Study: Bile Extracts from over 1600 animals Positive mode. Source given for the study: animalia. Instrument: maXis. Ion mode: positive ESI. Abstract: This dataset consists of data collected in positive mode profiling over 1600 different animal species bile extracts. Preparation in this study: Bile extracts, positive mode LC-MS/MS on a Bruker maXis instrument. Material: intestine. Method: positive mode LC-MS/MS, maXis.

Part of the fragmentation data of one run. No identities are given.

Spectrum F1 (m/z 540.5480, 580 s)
strong (>30%): 540.548
medium (5-30%): 538.529
weak (<5%): 95.077 224.246 236.208 249.119 256.263 257.266 264.270 265.281 283.265 284.300 311.275 311.300 312.302 317.247 484.484 506.426 523.496 524.511 537.264 537.512 537.820 538.420 538.470

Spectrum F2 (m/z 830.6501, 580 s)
strong (>30%): 830.652
weak (<5%): 121.083 135.115 158.968 184.074 207.115 209.105 276.195 323.217 348.185 369.354 605.488 649.519 650.544 687.592 690.489 701.488 719.473 720.478 759.597 773.500 815.596 826.683 827.544 827.655 827.730 828.587 828.638

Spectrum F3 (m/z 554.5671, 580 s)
strong (>30%): 554.565
medium (5-30%): 250.252 264.267 278.280 552.550
weak (<5%): 128.074 165.097 195.089 197.171 222.216 236.226 238.253 251.249 252.261 265.271 266.281 268.258 278.240 279.282 296.297 524.448 534.439 534.508 535.526 539.501 551.629 552.438 552.649

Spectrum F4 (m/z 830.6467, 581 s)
strong (>30%): 830.651
weak (<5%): 100.076 117.075 146.981 158.954 184.073 203.048 226.923 226.945 237.102 240.113 267.197 277.198 369.331 369.354 405.263 603.436 687.565 688.576 701.477 719.477 826.657 826.777 827.580 827.624 827.775 828.596 828.685

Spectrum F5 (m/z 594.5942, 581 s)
strong (>30%): 592.580 594.593
medium (5-30%): 339.231 592.477
weak (<5%): 225.073 327.221 327.339 355.371 591.498 591.561 592.389 592.424

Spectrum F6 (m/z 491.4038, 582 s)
strong (>30%): 491.402
medium (5-30%): 457.419 466.373 489.441
weak (<5%): 263.195 280.205 298.166 458.438 489.365

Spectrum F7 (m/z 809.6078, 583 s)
strong (>30%): 809.611
medium (5-30%): 264.264
weak (<5%): 146.976 184.074 216.923 252.266 253.273 262.242 265.265 282.278 527.308 527.354 528.364 610.591 628.600 629.608 639.493 768.569 790.650 805.574 805.632 806.542 806.651 806.735 807.607 807.641 807.711 807.748

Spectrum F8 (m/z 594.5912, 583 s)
strong (>30%): 592.579 594.590
medium (5-30%): 591.493
weak (<5%): 175.148 283.263 310.307 311.310 312.325 339.225 353.342 354.347 367.363 591.447 591.559 592.408

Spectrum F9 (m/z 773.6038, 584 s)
strong (>30%): 341.206 405.258 773.604
medium (5-30%): 342.210 373.232 406.262
weak (<5%): 374.234 639.491

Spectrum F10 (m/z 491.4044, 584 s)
strong (>30%): 491.406
medium (5-30%): 457.412 458.417 471.482 489.391 489.447
weak (<5%): 221.108 489.325

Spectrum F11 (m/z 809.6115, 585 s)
strong (>30%): 809.609
medium (5-30%): 184.071 264.265 527.359 806.655
weak (<5%): 146.979 161.133 184.041 239.088 252.263 265.257 282.283 527.313 528.340 610.582 612.591 628.618 629.606 672.656 674.495 741.548 793.586 805.315 805.643 806.594 806.745 807.611 807.659

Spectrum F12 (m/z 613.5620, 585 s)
strong (>30%): 613.563
medium (5-30%): 333.231
weak (<5%): 167.054 168.053 239.094 240.095 284.968 285.007 286.009 287.000 299.060 300.065 331.221 334.251 344.978 355.069 356.071 357.069 373.077 418.999 419.983 526.533 596.495 610.520 610.632 611.505 611.590 611.624

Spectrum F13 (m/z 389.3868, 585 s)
strong (>30%): 389.384
medium (5-30%): 179.151 318.305 333.317
weak (<5%): 135.089 164.125 175.152 180.158 205.155 207.157 207.184 221.207 288.263 291.277 304.296 318.282 319.292 327.070 334.317 374.366

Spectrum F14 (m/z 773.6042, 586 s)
strong (>30%): 341.206 405.258 773.603
medium (5-30%): 342.210 373.231 406.262
weak (<5%): 374.235

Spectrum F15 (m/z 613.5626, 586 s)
strong (>30%): 613.562
medium (5-30%): 167.053 239.094 285.008 299.060 355.066 356.070
weak (<5%): 240.091 241.093 286.006 287.014 300.051 301.058 303.018 331.228 333.215 333.241 357.062 358.069 418.987 419.994 420.973 596.505 610.507 610.614 611.519 611.568 611.620

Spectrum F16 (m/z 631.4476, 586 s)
strong (>30%): 563.463 564.467
medium (5-30%): 109.102 264.242 278.285 301.205 341.344 345.265 347.253 352.356 365.361 367.355 561.462 564.390 599.591 601.600 628.431 628.520 628.562 628.607 629.391 629.470 629.503 629.599 629.633
weak (<5%): 299.240 350.331 369.378

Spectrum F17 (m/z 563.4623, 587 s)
strong (>30%): 563.462
medium (5-30%): 158.974 197.077 282.281 299.302 308.290 309.290 310.288 327.335 560.478 561.143 561.363 561.405 561.467
weak (<5%): 133.094 191.167 248.132 252.269 270.130 280.260 285.242 328.338 348.427 354.277 390.371 544.523 545.530 560.435

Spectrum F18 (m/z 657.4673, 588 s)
strong (>30%): 589.477 590.482
medium (5-30%): 591.501 654.511
weak (<5%): 655.498

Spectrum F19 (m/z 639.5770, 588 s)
strong (>30%): 639.579
weak (<5%): 147.121 264.265 310.309 311.331 327.334 327.367 331.220 333.247 334.248 337.331 338.335 339.284 353.316 355.370 357.216 359.252 365.299 411.297 591.575 620.518 622.444 622.512 623.513 636.539 636.596 637.479 637.518

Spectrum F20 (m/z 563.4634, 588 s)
strong (>30%): 121.098 133.093 196.075 247.241 256.271 264.264 283.277 310.313 327.333 354.302 374.335 496.312 544.499 544.537 560.437 560.509 561.492

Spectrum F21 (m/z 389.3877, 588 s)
strong (>30%): 389.386
medium (5-30%): 179.150 319.314 333.322
weak (<5%): 136.102 164.129 179.118 180.155 191.156 193.169 207.172 230.130 317.289 387.348

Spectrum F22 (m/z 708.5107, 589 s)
strong (>30%): 495.264 496.270 551.328 552.330 607.388 608.389 663.452
medium (5-30%): 184.072 439.202 551.218 553.327 609.388 639.484 640.501 664.458 665.465 705.506 705.555 706.499 706.556
weak (<5%): 608.278 639.421

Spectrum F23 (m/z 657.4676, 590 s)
strong (>30%): 589.478
medium (5-30%): 589.390 590.482 591.492 654.523 654.630 655.541 655.632
weak (<5%): 347.254 391.362 588.495 591.434

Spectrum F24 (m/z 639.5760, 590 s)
strong (>30%): 639.582
weak (<5%): 165.169 178.077 310.309 311.295 313.270 319.213 328.345 331.239 333.244 336.319 354.359 355.370 357.213 357.255 359.250 389.351 606.479 610.471 623.536 624.599 636.522 636.543 636.631 637.411 637.482 637.574 637.638

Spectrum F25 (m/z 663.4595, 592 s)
strong (>30%): 439.199 495.266 551.321 661.539
medium (5-30%): 123.116 147.118 264.273 278.284 353.347 364.337 367.323 379.371 383.136 383.258 495.165 496.279 551.163 552.333 607.320 607.368 608.291 608.390 617.597 643.488 660.529 661.434 661.474 663.456

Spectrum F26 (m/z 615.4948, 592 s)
strong (>30%): 613.503 613.561
medium (5-30%): 249.111 308.293 310.307 321.237 325.315 333.206 333.239 334.238 336.326 337.320 338.345 351.337 353.354 355.367 365.361 379.346 379.376 581.605 596.555 596.599 597.525 598.587 598.640 612.544 612.635 613.411

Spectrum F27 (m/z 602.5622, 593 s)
strong (>30%): 341.351 367.366 602.568
medium (5-30%): 324.290 324.334 350.341 368.368 395.395 584.570 599.477 599.524 599.568 599.622 600.491 600.551
weak (<5%): 222.223 313.313 322.317 325.340 335.326 342.362 349.327 351.347 378.374 569.543 584.519 586.528 600.633

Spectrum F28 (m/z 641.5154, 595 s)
strong (>30%): 639.577 641.513
medium (5-30%): 333.216 336.328 361.249 361.273 389.354 577.424 577.494
weak (<5%): 362.311 362.348 364.349 380.364 612.579

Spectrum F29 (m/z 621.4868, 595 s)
strong (>30%): 264.266 621.491
medium (5-30%): 252.246 252.276 265.272 282.273 315.223 317.236 324.323 327.220 329.248 341.356 373.957 414.960 415.981 475.982 477.989 540.001 540.997 558.002 579.588 618.498 618.528 618.570 618.607 619.460 619.512 619.598

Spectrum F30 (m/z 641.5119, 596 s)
strong (>30%): 639.580 641.506
medium (5-30%): 119.076 221.171 236.239 237.244 333.241 334.310 336.323 337.330 347.247 353.344 357.234 359.264 361.268 363.237 379.364 381.382 577.493 588.481 612.490 638.493 638.575 638.629 639.340 639.436
weak (<5%): 108.087 609.618

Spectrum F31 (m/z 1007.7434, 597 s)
strong (>30%): 1007.742
weak (<5%): 109.093 121.029 173.132 307.197 307.271 309.277 319.121 331.117 337.130 377.125 397.289 451.196 687.549 943.626 988.679 1001.182 1003.649 1003.755 1003.837 1004.571 1004.687 1005.608 1005.688 1005.734

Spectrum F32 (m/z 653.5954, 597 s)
strong (>30%): 653.594
weak (<5%): 264.268 322.312 324.335 339.334 341.295 341.349 342.360 367.335 367.368 368.363 587.461 588.540 589.483 605.587 605.609 606.552 606.594 650.518 651.516 651.557 651.609

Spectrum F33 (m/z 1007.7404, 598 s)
strong (>30%): 1007.741
weak (<5%): 134.995 284.192 303.086 307.260 308.287 309.228 309.276 310.280 319.303 337.121 342.362 377.129 395.127 451.193 579.352 641.540 663.504 941.690 1003.635 1003.711 1003.800 1004.426 1004.570 1004.632 1004.710 1004.840 1005.679

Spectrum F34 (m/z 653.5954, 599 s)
strong (>30%): 653.593
weak (<5%): 264.268 282.280 341.352 350.338 367.366 368.370 369.375 588.526 589.474 589.551 605.610 606.592 650.539 650.609 651.485 651.538 651.582

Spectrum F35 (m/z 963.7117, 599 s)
strong (>30%): 963.712
weak (<5%): 95.083 121.064 139.131 211.227 223.116 226.938 233.068 284.253 299.180 307.229 307.268 309.284 310.259 310.283 371.168 391.244 681.463 725.524 830.659 900.587 959.666 959.727 959.786 960.710 960.782 961.631 961.704

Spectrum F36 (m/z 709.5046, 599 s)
strong (>30%): 640.558 641.513 642.516
medium (5-30%): 495.268 551.317 607.390 608.381 641.414 643.514 707.511 707.569
weak (<5%): 496.279 552.330 577.465 640.420 663.436

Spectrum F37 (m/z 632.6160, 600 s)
strong (>30%): 350.336 367.367
medium (5-30%): 278.281 339.335 341.346 351.346 368.366 378.365 393.376 395.397 563.469 629.525 629.577 630.543 630.585 632.609
weak (<5%): 247.237 324.321 563.434

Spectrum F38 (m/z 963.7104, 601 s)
strong (>30%): 963.714
weak (<5%): 151.077 159.118 207.155 299.158 303.228 309.280 317.240 388.279 578.520 587.480 664.461 687.427 796.674 827.622 830.651 861.606 959.574 959.621 959.687 959.766 959.840 960.698 961.648 961.696 961.814

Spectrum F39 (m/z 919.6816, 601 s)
strong (>30%): 919.683
medium (5-30%): 848.664 917.635
weak (<5%): 178.084 259.099 269.077 287.088 293.099 305.102 306.110 333.087 351.097 352.107 745.482 848.576 849.566 849.647 850.665 851.651 857.610 858.620 859.675 915.679 916.671 916.730 916.789 917.424 917.532

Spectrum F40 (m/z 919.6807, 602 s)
strong (>30%): 919.681
medium (5-30%): 351.110 848.654 917.639
weak (<5%): 158.968 259.091 265.105 287.085 289.110 305.096 307.266 311.098 333.088 352.091 407.161 745.486 848.562 849.664 850.680 855.604 857.613 858.612 859.616 915.694 916.637 916.691 916.786 917.562

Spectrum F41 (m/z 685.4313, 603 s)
strong (>30%): 615.487 685.435
medium (5-30%): 614.540 615.409 616.485 616.505 617.499 681.549 682.497 682.542 682.632 683.508
weak (<5%): 161.137 305.166 326.188 351.324 369.357 391.279 402.257 584.437 615.141 615.358 616.342 616.382 681.595 681.641 683.589 683.670

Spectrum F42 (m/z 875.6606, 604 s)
strong (>30%): 875.657
medium (5-30%): 873.674
weak (<5%): 95.085 129.092 141.014 158.962 161.023 226.950 306.205 345.122 353.237 379.243 489.357 568.354 575.377 580.439 618.447 619.456 641.495 645.411 668.483 764.637 841.580 871.668 871.714 872.546 872.634 872.769

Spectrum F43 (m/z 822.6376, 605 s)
strong (>30%): 822.640
weak (<5%): 158.967 184.074 252.268 264.239 264.267 265.265 283.282 369.320 370.332 450.308 616.609 753.542 789.568 818.485 818.599 819.559 819.657 819.709 819.768 820.599 820.660 820.769

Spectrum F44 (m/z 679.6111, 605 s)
strong (>30%): 679.613
medium (5-30%): 367.370 615.498 677.570
weak (<5%): 264.270 309.119 341.359 350.345 351.299 368.369 369.394 384.262 393.395 395.362 396.377 426.257 614.541 631.529 631.578 631.627 632.605 633.604 676.400 676.471 676.532 676.658 677.427 677.502

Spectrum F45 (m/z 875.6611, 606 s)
strong (>30%): 875.664
medium (5-30%): 158.971 226.952 872.623 872.727 873.625 873.692
weak (<5%): 195.159 201.164 227.971 331.227 369.339 484.337 507.432 575.411 806.622 807.657 808.625 821.584 871.607 871.663 873.478 873.545

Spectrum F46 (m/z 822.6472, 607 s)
strong (>30%): 822.640
medium (5-30%): 184.073
weak (<5%): 135.113 158.961 216.921 226.964 252.252 264.269 266.258 280.143 281.139 282.263 325.267 422.417 459.328 540.379 555.341 573.291 661.578 685.427 818.564 818.646 818.692 819.599 819.637 819.694 820.607 820.671

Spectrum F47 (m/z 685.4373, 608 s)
strong (>30%): 615.498 685.435
medium (5-30%): 359.268 369.321 369.345 393.379 614.527 615.418 616.436 616.495 617.496 681.521 681.610 682.547 682.652 683.511 683.556 683.599
weak (<5%): 193.081 240.121 249.156 332.267 406.387 470.460 617.363 618.522 682.462 683.424

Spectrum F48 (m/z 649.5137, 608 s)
strong (>30%): 264.266 649.514
medium (5-30%): 95.074 100.062 119.062 149.099 201.146 262.220 265.260 282.282 313.322 336.265 341.338 365.244 366.322 366.371 383.352 391.462 503.464 605.596 646.496 646.561 646.596 646.648 647.432 647.506 647.546 647.632

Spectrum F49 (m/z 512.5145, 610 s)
strong (>30%): 512.514
medium (5-30%): 256.266 283.254
weak (<5%): 201.136 228.228 257.282 275.270 284.267 496.471 509.422 510.434 510.511

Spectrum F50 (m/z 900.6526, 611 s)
strong (>30%): 832.667 833.667
medium (5-30%): 834.665

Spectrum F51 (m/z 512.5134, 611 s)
strong (>30%): 512.517
medium (5-30%): 256.262 283.262
weak (<5%): 228.220 257.255 275.278 311.282 510.485
